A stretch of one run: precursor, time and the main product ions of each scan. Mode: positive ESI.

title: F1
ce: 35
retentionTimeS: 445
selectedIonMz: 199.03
Mz: [58.0378, 71.9011, 78.9482, 81.1001, 82.0391, 82.9901, 97.9017, 101.0434, 121.1293, 124.9992, 127.0900, 152.9247, 157.8211, 181.0605]
RelativeIntensity: [1, 1, 5, 9, 3, 7, 2, 3, 4, 9, 7, 2, 100, 11]

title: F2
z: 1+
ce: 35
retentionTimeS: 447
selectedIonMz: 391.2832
Mz: [149.1919, 167.1497, 168.1392, 260.0592, 261.9426, 279.1824, 280.0367, 345.7055, 380.9307]
RelativeIntensity: [100, 12, 18, 11, 13, 9, 14, 28, 23]

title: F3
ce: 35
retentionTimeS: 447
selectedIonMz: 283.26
Mz: [124.9400, 149.1837, 152.8270, 241.8091, 247.0585, 265.2656]
RelativeIntensity: [4, 4, 14, 7, 5, 100]

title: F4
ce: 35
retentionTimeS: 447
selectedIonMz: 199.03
Mz: [66.9268, 69.0364, 82.9481, 84.0339, 86.0253, 92.9950, 94.9682, 97.0080, 107.0760, 109.1083, 110.9875, 121.0518, 124.8490, 142.0828, 157.8682, 163.0307, 177.1965, 180.8785]
RelativeIntensity: [7, 4, 21, 5, 2, 5, 8, 5, 18, 4, 10, 14, 6, 7, 100, 14, 3, 38]

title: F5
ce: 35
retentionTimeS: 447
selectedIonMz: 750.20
Mz: [364.0795, 692.7700]
RelativeIntensity: [30, 100]

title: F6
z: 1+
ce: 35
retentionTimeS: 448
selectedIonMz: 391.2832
Mz: [148.8432, 150.0763, 167.0403, 168.0206, 261.7924, 278.7731, 315.7141, 329.2018]
RelativeIntensity: [91, 48, 57, 100, 47, 42, 22, 96]

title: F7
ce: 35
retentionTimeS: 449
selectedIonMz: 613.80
Mz: [282.1278, 486.8501]
RelativeIntensity: [100, 55]

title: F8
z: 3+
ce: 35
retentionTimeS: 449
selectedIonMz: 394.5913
Mz: [305.0458, 339.2388, 377.2406, 714.4251]
RelativeIntensity: [15, 35, 54, 100]

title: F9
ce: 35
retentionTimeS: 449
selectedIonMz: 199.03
Mz: [82.9912, 84.8703, 93.0240, 94.9915, 97.0183, 97.9533, 108.9851, 110.9492, 114.0243, 115.1209, 121.0807, 123.9303, 125.1377, 128.1075, 143.1562, 154.0900, 157.9656, 164.0328, 180.8504]
RelativeIntensity: [9, 2, 4, 7, 9, 1, 1, 12, 6, 1, 5, 2, 2, 4, 2, 3, 100, 2, 14]

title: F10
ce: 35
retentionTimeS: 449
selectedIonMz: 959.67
Mz: [713.5170]
RelativeIntensity: [100]

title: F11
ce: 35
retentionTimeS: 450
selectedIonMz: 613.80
Mz: [594.9202, 605.1059]
RelativeIntensity: [100, 28]

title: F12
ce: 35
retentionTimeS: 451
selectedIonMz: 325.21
Mz: [126.9706, 144.9582, 212.0836, 213.2283, 252.9195, 258.1934, 258.9506, 261.1156, 268.0901, 269.1768, 271.0295, 283.2715, 287.1433, 288.7385, 306.9781]
RelativeIntensity: [2, 2, 1, 2, 5, 1, 2, 3, 20, 100, 4, 2, 1, 22, 5]

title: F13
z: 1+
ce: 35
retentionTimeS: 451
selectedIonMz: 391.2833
Mz: [149.0844, 150.0419, 151.8910, 166.9588, 261.7691, 279.8842, 304.0120, 350.9744, 375.0529]
RelativeIntensity: [100, 21, 28, 36, 7, 12, 8, 73, 39]

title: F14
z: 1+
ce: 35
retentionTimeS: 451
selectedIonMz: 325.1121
Mz: [163.9664, 215.2002, 232.8864, 270.0847, 280.1099, 284.9773, 289.1774, 289.8946, 308.2678]
RelativeIntensity: [28, 100, 8, 92, 29, 17, 46, 72, 11]

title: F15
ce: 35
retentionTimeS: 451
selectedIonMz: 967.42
Mz: [574.9540, 715.2579]
RelativeIntensity: [77, 100]

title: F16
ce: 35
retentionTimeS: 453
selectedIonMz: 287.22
Mz: [267.3986]
RelativeIntensity: [100]

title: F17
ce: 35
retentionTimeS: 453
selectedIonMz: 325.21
Mz: [149.1554, 204.2364, 213.0766, 268.1775, 269.2756, 271.1417, 279.1727, 284.0285, 288.2652, 288.9400, 289.8450, 306.7325]
RelativeIntensity: [2, 3, 2, 16, 100, 13, 3, 2, 9, 45, 4, 4]

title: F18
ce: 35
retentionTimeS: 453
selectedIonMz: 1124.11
Mz: [383.9625, 677.4221, 777.5164, 894.3253, 991.9910]
RelativeIntensity: [49, 26, 100, 33, 85]

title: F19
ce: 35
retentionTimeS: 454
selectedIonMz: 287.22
Mz: [124.8325, 199.2004, 229.2242, 269.2486]
RelativeIntensity: [100, 37, 48, 21]

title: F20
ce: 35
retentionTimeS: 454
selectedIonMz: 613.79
Mz: [357.8576, 494.8729, 591.9345]
RelativeIntensity: [32, 48, 100]

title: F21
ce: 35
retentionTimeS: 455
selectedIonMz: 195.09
Mz: [109.9660, 137.9989, 153.0192, 153.9061, 162.8193, 177.0796]
RelativeIntensity: [11, 100, 5, 27, 13, 11]

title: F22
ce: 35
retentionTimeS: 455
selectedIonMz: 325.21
Mz: [126.9703, 144.9681, 199.1059, 207.0603, 216.8704, 223.1353, 246.8820, 252.9500, 257.8246, 259.1582, 269.2708, 270.9222, 279.0670, 287.1591, 289.0096, 307.0283]
RelativeIntensity: [2, 1, 1, 1, 2, 1, 3, 5, 2, 3, 100, 4, 2, 2, 44, 6]

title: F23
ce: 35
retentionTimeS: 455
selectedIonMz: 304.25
Mz: [198.7762, 234.9456, 262.9301, 264.0448, 280.8055, 286.3417, 286.9472, 290.1895, 295.2224]
RelativeIntensity: [17, 25, 100, 83, 63, 24, 92, 12, 23]

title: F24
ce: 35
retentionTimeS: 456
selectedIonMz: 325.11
Mz: [216.9187, 223.1267, 237.2700, 241.0400, 243.2732, 258.0538, 258.7620, 262.0106, 268.1677, 269.2121, 270.9828, 279.2453, 288.7841, 306.9911]
RelativeIntensity: [2, 2, 2, 1, 3, 3, 3, 1, 43, 100, 4, 1, 32, 4]

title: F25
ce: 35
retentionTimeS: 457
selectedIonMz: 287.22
Mz: [116.8819, 124.9498, 199.1945, 220.9586, 241.1863, 245.7351, 268.8991]
RelativeIntensity: [23, 15, 29, 31, 33, 88, 100]

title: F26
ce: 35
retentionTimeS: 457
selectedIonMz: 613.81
Mz: [497.6494, 507.6742]
RelativeIntensity: [75, 100]

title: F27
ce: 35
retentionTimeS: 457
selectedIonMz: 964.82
Mz: [891.6917]
RelativeIntensity: [100]

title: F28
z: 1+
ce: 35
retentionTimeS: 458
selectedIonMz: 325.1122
Mz: [212.0692, 213.2645, 253.2642, 258.1547, 258.8797, 268.1727, 269.1757, 269.9208, 271.1633, 288.0475, 288.8756, 307.0940]
RelativeIntensity: [3, 7, 4, 3, 5, 98, 100, 1, 5, 4, 37, 9]

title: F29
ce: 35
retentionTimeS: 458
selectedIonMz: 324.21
Mz: [212.1374, 268.1754]
RelativeIntensity: [3, 100]

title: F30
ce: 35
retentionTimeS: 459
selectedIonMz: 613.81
Mz: [266.9933, 313.1331, 548.4640, 561.0569, 565.1576, 595.6381, 605.1822]
RelativeIntensity: [39, 50, 100, 61, 25, 82, 49]

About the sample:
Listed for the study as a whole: food metagenome, blank sample
MS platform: LTQ-FT (Thermo Fisher Scientific)
Run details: food: Liquid milk; organism: food metagenome
Study: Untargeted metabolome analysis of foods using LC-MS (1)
